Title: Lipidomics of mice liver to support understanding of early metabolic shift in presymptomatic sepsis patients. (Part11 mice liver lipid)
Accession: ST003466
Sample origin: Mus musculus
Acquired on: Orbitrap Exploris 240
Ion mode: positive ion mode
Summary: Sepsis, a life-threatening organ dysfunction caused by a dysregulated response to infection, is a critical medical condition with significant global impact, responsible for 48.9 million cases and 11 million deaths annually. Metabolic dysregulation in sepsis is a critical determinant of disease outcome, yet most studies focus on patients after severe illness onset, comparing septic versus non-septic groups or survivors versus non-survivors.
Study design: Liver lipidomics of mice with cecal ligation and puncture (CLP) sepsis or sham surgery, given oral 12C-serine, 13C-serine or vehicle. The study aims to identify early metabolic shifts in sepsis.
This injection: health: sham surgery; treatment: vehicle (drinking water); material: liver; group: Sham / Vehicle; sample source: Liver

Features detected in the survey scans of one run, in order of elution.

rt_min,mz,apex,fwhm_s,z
6.32,934.511,5.0e5,7,1
6.32,878.162,3.4e5,5,-
6.32,801.543,3.3e5,5,-
6.33,912.197,4.4e6,7,1
6.33,819.172,3.3e6,6,1
6.33,801.162,1.3e6,7,1
6.33,820.527,1.3e6,6,1
6.33,866.523,8.6e5,10,-
6.33,842.154,8.4e5,7,1
6.33,904.589,6.3e5,8,1
6.33,933.126,3.9e5,7,1
6.33,410.762,3.4e5,9,-
6.33,889.524,3.1e5,4,-
6.34,864.228,4.0e6,11,1
6.34,940.229,1.6e6,7,1
6.34,969.260,1.1e6,7,1
6.34,857.129,9.7e5,7,1
6.34,841.154,9.5e5,7,-
6.34,729.121,7.9e5,7,-
6.34,730.126,6.4e5,7,-
6.34,789.526,3.8e5,11,1
6.34,728.536,3.4e5,6,-
6.34,972.258,3.3e5,5,-
6.35,968.261,1.1e6,7,-
6.35,954.242,6.2e5,7,1
6.35,300.145,5.7e5,30,-
6.35,944.226,4.3e5,5,-
6.36,986.215,1.5e6,11,1
6.36,224.128,1.2e6,63,-
6.36,911.219,3.1e5,10,-
6.37,714.507,4.2e6,7,1
6.37,1014.246,5.0e5,7,1
6.37,648.254,3.2e5,5,1
6.37,736.490,3.2e5,6,1
6.42,654.247,1.7e6,7,1
6.42,818.281,3.4e5,17,-
6.42,214.918,3.0e5,13,-
6.43,647.144,3.0e5,6,1
6.44,789.233,5.0e5,6,1
6.44,450.431,3.1e5,7,-
6.45,760.201,3.9e6,6,1
6.45,519.139,1.0e6,10,-
6.45,522.151,8.5e5,6,1
6.45,788.231,6.0e5,5,-
6.45,804.161,3.8e5,14,1
6.45,804.262,3.1e5,14,1
6.46,445.120,9.5e5,10,-
6.46,743.174,3.7e5,7,1
6.48,892.258,1.3e6,8,1
6.48,792.574,3.9e5,8,-
6.48,767.533,3.1e5,4,-
6.49,718.228,1.1e6,10,-
6.49,593.158,9.7e5,6,-
6.49,786.504,7.1e5,10,1
6.49,736.241,7.0e5,8,-
6.49,671.242,5.0e5,8,-
6.49,672.240,4.0e5,5,-
6.50,446.121,4.2e5,10,-
6.50,774.252,3.8e5,8,-
6.51,203.086,1.1e6,8,-
6.51,523.097,7.2e5,6,1
6.51,762.274,6.5e5,7,-
6.51,851.306,3.7e5,3,-
6.51,1003.266,3.1e5,7,-
6.52,579.106,4.2e6,7,1
6.52,475.003,1.9e6,8,-
6.52,769.140,1.6e6,6,-
6.52,703.150,1.5e6,6,1
6.52,476.003,1.1e6,5,1
6.52,238.100,4.7e5,5,-
6.52,594.158,4.5e5,7,-
6.52,746.221,4.0e5,8,1
6.52,760.489,3.4e5,5,-
6.52,751.176,3.3e5,5,-
6.52,400.985,3.2e5,4,-
6.53,612.164,2.1e6,6,1
6.53,771.140,8.4e5,5,1
6.53,684.203,8.2e5,8,-
6.53,719.228,6.3e5,8,1
6.53,791.121,6.0e5,6,-
6.53,359.029,4.5e5,8,-
6.53,846.122,4.2e5,6,-
6.53,775.155,3.2e5,8,-
6.55,655.194,1.5e6,6,1
6.55,727.234,7.2e5,7,-
6.55,749.258,6.7e5,10,-
6.55,845.121,4.1e5,8,-
6.55,389.397,3.8e5,22,-
6.55,780.230,3.7e5,7,-
6.56,716.229,2.1e6,9,1
6.56,770.141,1.0e6,6,-
6.56,712.166,8.6e5,6,-
6.57,796.576,1.9e6,9,-
6.57,655.142,5.6e5,8,-
6.57,297.082,3.7e5,9,-
6.58,759.589,2.4e6,5,1
6.58,778.535,2.3e6,8,1
6.58,570.547,1.3e6,6,1
6.58,288.922,3.4e5,27,-
6.59,814.537,7.8e5,8,-
6.59,742.561,6.8e5,7,-
6.59,798.528,5.6e5,6,1
6.59,835.592,4.3e5,7,-
6.59,282.905,3.2e5,12,-
6.60,776.522,4.1e6,7,1
6.60,968.260,1.1e6,6,1
6.60,882.600,1.1e6,7,1
6.60,715.510,1.0e6,14,-
6.60,788.522,7.1e5,7,1
6.60,797.578,4.6e5,7,-
6.60,892.299,4.4e5,9,1
6.60,397.754,3.6e5,5,-
6.61,790.537,2.3e6,5,1
6.61,752.522,1.7e6,7,1
6.61,916.194,1.2e6,22,1
6.61,730.536,4.7e5,8,-
6.61,954.243,4.5e5,9,1
6.62,759.559,7.5e5,10,-
6.62,214.918,3.8e5,7,-
6.62,391.754,3.1e5,4,-
6.63,940.228,1.3e6,10,1
6.63,820.584,8.7e5,8,1
6.63,835.575,6.6e5,5,1
6.63,401.739,6.1e5,4,2
6.63,766.574,3.6e5,7,1
6.63,839.528,3.1e5,4,-
6.63,842.591,3.0e5,4,-
6.64,858.600,1.4e6,7,1
6.64,371.264,9.9e5,5,2
6.64,986.216,8.8e5,7,1
6.64,763.510,3.0e5,7,-
6.65,714.506,2.0e6,15,-
6.65,371.241,5.7e5,9,-
6.65,904.591,4.3e5,8,1
6.65,753.022,3.7e5,3,-
6.66,878.576,4.2e5,4,1
6.69,1000.268,1.9e6,7,1
6.69,716.514,4.0e5,8,-
6.70,725.557,2.4e6,5,1
6.71,801.159,5.3e5,2,-
6.72,990.523,7.3e5,5,-
6.72,886.514,7.0e5,3,-
6.73,1269.820,1.2e6,8,-
6.73,1256.334,1.0e6,8,-
6.74,836.198,3.5e6,8,1
6.74,829.055,3.0e6,10,-
6.74,928.592,1.5e6,7,-
6.74,893.531,1.4e6,3,-
6.74,1244.834,8.2e5,6,-
6.74,762.503,6.5e5,5,-
6.75,1230.833,1.4e6,8,2
6.75,520.225,1.3e6,6,1
6.75,897.545,1.1e6,12,-
6.75,1278.325,1.0e6,5,2
6.75,227.450,9.0e5,5,-
6.75,802.162,8.0e5,5,-
6.75,926.522,7.2e5,11,-
6.76,825.544,4.6e6,8,2
6.76,422.762,2.7e6,9,2
6.76,640.232,2.5e6,6,1
6.76,201.639,1.8e6,7,2
6.76,859.538,1.4e6,8,-
6.76,1270.804,1.1e6,6,-
6.76,1262.317,1.1e6,8,2
6.76,1272.808,1.1e6,5,-
6.76,1364.590,8.9e5,6,-
6.76,1239.816,6.3e5,5,-
6.77,1220.340,4.1e6,6,2
6.77,817.558,3.5e6,8,2
6.77,203.086,3.1e6,7,-
6.77,201.646,2.8e6,8,2
6.77,846.530,2.7e6,10,1
6.77,1293.805,1.2e6,4,-
6.77,965.544,1.0e6,10,-
6.79,1228.323,2.6e6,8,2
6.79,742.528,1.7e6,8,-
6.79,201.768,1.2e6,6,-
6.79,781.557,1.1e6,6,-
6.79,879.656,7.5e5,9,-
6.79,1236.816,7.1e5,6,-
6.79,875.543,5.8e5,10,-
6.79,227.448,5.7e5,8,-
6.80,827.050,1.6e6,6,2
6.80,1279.325,9.7e5,8,-
6.80,819.064,9.1e5,10,-
6.81,911.218,1.7e6,16,-
6.81,1270.314,9.9e5,8,2
6.82,890.523,3.2e6,10,1
6.82,860.037,1.7e6,10,2
6.82,1254.329,1.5e6,5,2
6.82,1263.320,1.4e6,8,-
6.82,958.511,9.8e5,12,1
6.82,804.552,5.6e5,3,-
6.83,910.218,1.7e6,16,-
6.83,962.530,1.1e6,14,1
6.83,893.535,7.4e5,5,-
6.83,886.512,7.0e5,4,-
6.83,891.026,6.3e5,3,-
6.83,864.623,5.5e5,6,-
6.84,913.197,4.3e6,22,1
6.84,896.539,2.1e6,12,-
6.84,820.586,6.7e5,9,-
6.84,1075.287,6.4e5,12,-
6.85,812.322,2.0e6,6,1
6.85,969.261,1.2e6,7,1
6.85,968.259,1.1e6,7,-
6.85,990.524,7.8e5,5,1
6.85,956.245,4.9e5,5,1
6.86,1267.839,3.8e5,5,2
6.86,1077.286,3.3e5,11,-
6.86,729.526,3.1e5,6,-
6.87,940.227,1.8e6,6,1
6.87,933.126,5.1e5,5,1
6.87,917.150,3.5e5,4,1
6.88,1164.137,8.1e5,7,1
6.89,954.245,6.3e5,7,1
6.89,841.559,3.7e5,12,2
6.90,728.522,5.3e5,12,-
6.90,730.245,4.6e5,7,-
6.93,760.201,1.9e6,7,1
6.93,788.231,4.2e5,6,-
6.95,872.545,1.0e6,7,1
6.95,1015.247,3.4e5,14,-
6.96,1000.267,8.8e5,9,1
6.96,1016.541,6.3e5,7,-
6.96,1043.277,5.9e5,12,-
6.96,1074.287,5.5e5,11,-
6.96,760.629,4.1e5,7,1
6.96,939.250,3.7e5,8,-
6.96,843.571,3.1e5,7,2
6.96,1045.279,3.0e5,10,-
6.97,987.216,2.1e6,12,1
6.97,986.216,2.0e6,12,-
6.97,916.537,1.1e6,9,-
6.97,790.538,7.4e5,8,1
6.98,435.770,6.7e5,9,2
6.98,858.527,6.7e5,8,-
6.98,988.548,6.3e5,9,1
6.98,1042.277,5.4e5,10,-
6.98,1076.286,5.0e5,12,-
6.98,851.560,4.6e5,7,2
6.98,875.179,3.9e5,6,1
6.98,991.212,3.3e5,12,3
6.99,870.541,4.2e6,8,1
6.99,922.556,8.5e5,9,1
6.99,855.068,5.7e5,7,-
6.99,984.527,5.3e5,9,1
6.99,890.638,4.4e5,9,1
6.99,208.150,4.4e5,9,-
6.99,1017.544,3.2e5,9,-
6.99,1293.854,3.0e5,5,-
7.00,917.540,6.4e5,10,1
7.00,1044.279,4.6e5,13,-
7.00,371.241,4.3e5,22,-
7.00,939.543,3.6e5,10,1
7.01,687.220,2.2e6,9,1
7.01,792.592,6.4e5,9,1
7.01,907.312,5.5e5,8,-
7.01,912.524,5.3e5,9,-
7.01,1014.245,4.6e5,12,-
7.01,1016.246,3.5e5,14,-
7.01,906.509,3.1e5,10,-
7.02,752.522,1.1e6,9,1
7.02,714.508,4.8e5,7,1
7.02,892.299,3.5e5,13,-
7.02,748.184,3.3e5,10,-
7.02,874.490,3.1e5,9,-
7.04,880.285,5.5e5,13,-
7.05,686.219,2.8e6,9,-
7.05,858.599,7.5e5,7,-
7.05,779.232,5.9e5,23,-
7.06,908.316,4.8e5,13,-
7.07,805.263,3.1e5,10,-
7.08,804.265,3.7e5,15,-
7.09,878.285,9.4e5,13,1
7.09,881.284,3.6e5,8,-
7.11,884.495,3.4e5,6,-
7.12,816.507,5.7e5,5,-
7.12,385.754,4.6e5,3,-
7.12,651.145,4.4e5,6,-
7.12,867.231,3.4e5,6,-
7.13,669.176,2.4e6,6,1
7.13,629.196,4.1e5,23,-
7.13,282.905,4.1e5,11,-
7.13,749.215,3.7e5,5,-
7.13,268.978,3.3e5,6,-
7.13,214.918,3.3e5,22,-
7.14,800.322,4.2e6,5,1
7.14,771.275,9.9e5,6,-
7.14,359.029,9.3e5,6,-
7.14,758.277,8.5e5,5,1
7.14,445.120,7.2e5,8,-
7.14,299.062,6.5e5,8,-
7.14,446.121,3.5e5,5,-
7.15,667.176,4.2e6,7,-
7.15,790.248,3.5e6,6,1
7.15,668.178,3.1e6,7,-
7.15,786.310,2.8e6,6,-
7.15,787.311,2.3e6,6,1
7.15,735.563,2.3e6,12,1
7.15,745.192,1.3e6,5,-
7.15,765.193,1.2e6,7,1
7.15,429.089,1.2e6,6,1
7.15,864.232,1.2e6,6,1
7.15,355.070,8.9e5,7,-
7.15,300.145,6.1e5,24,-
7.15,892.263,4.7e5,4,-
7.15,770.278,4.4e5,6,-
7.15,684.205,3.9e5,5,-
7.15,356.071,3.7e5,6,-
7.15,238.099,3.4e5,20,-
7.15,285.009,3.1e5,4,-
7.17,785.284,7.6e5,6,-
7.17,906.315,5.3e5,15,-
7.17,817.266,4.9e5,4,-
7.17,671.176,4.1e5,6,-
7.17,482.405,3.8e5,11,-
7.17,731.245,3.7e5,20,-
7.17,729.234,3.3e5,6,-
7.18,836.200,2.0e6,10,1
7.18,371.101,9.7e5,20,1
7.18,816.265,5.3e5,3,-
7.18,797.584,4.1e5,3,-
7.19,792.552,2.4e6,8,-
7.19,770.511,1.2e6,6,1
7.19,925.515,9.8e5,5,1
7.20,909.545,2.0e6,6,1
7.20,872.539,6.6e5,3,-
7.21,805.049,1.4e6,4,-
7.21,932.623,1.2e6,5,-
7.24,837.610,1.8e6,9,1
7.24,931.610,1.5e6,6,-
7.25,859.601,4.0e6,8,-
7.25,623.502,1.9e6,6,-
7.25,787.585,1.4e6,9,-
7.26,792.519,2.7e6,7,1
7.26,793.562,2.5e6,8,2
7.26,1183.300,1.4e6,7,2
7.27,930.609,2.1e6,8,-
7.27,410.762,1.8e6,10,-
7.27,740.523,1.5e6,9,-
7.27,227.452,1.2e6,7,-
7.28,860.610,1.4e6,9,-
7.28,1184.842,1.1e6,10,2
7.28,227.448,1.1e6,8,-
7.30,793.022,1.9e6,9,2
7.30,704.524,1.6e6,13,1
7.30,802.549,1.1e6,6,-
7.31,801.544,2.2e6,9,2
7.32,203.081,2.2e6,8,-
7.32,802.474,1.6e6,11,-
7.32,862.288,1.6e6,6,1
7.32,728.523,1.5e6,5,-
7.33,796.584,3.0e6,9,1
7.34,866.524,1.5e6,14,1
7.34,805.051,1.3e6,4,-
7.34,855.661,7.1e5,6,-
7.35,872.539,9.7e5,6,-
7.36,818.569,1.3e6,7,1
7.36,938.534,5.3e5,5,-
7.38,889.529,5.0e5,4,-
7.39,807.070,5.9e5,5,-
7.39,815.051,5.2e5,6,-
7.40,703.214,6.8e5,10,-
7.40,986.223,4.9e5,5,-
7.40,873.544,3.4e5,3,-
7.42,817.559,7.0e5,7,2
7.42,831.068,6.5e5,5,-
7.42,906.314,4.9e5,5,-
7.42,890.532,3.5e5,3,-
7.43,964.547,5.6e5,4,-
7.43,992.542,3.6e5,4,-
7.44,915.541,5.5e5,5,-
7.44,960.526,3.7e5,3,-
7.44,463.131,3.0e5,5,-
7.45,884.258,2.3e6,6,1
7.46,857.184,2.8e6,5,1
7.46,873.160,2.4e6,5,-
7.46,874.161,2.3e6,5,1
7.46,892.537,1.0e6,7,1
7.46,746.187,3.8e5,8,-
7.47,705.591,2.8e6,6,1
7.47,577.519,1.1e6,5,-
7.47,202.149,9.1e5,8,-
7.47,828.489,7.1e5,5,-
7.47,297.083,3.1e5,6,-
7.48,686.219,4.5e6,8,1
7.48,879.244,1.5e6,6,-
7.48,878.243,1.5e6,6,-
7.48,788.232,1.1e6,4,1
7.48,536.504,8.0e5,4,-
7.48,842.567,5.4e5,5,-
7.49,793.550,3.3e6,10,-
7.49,863.626,5.7e5,5,-
7.50,766.197,1.4e6,5,-
7.50,371.102,1.0e6,5,-
7.50,202.143,6.3e5,6,-
7.51,766.561,2.0e6,9,-
7.52,802.549,1.5e6,5,-
7.52,794.032,1.1e6,3,-
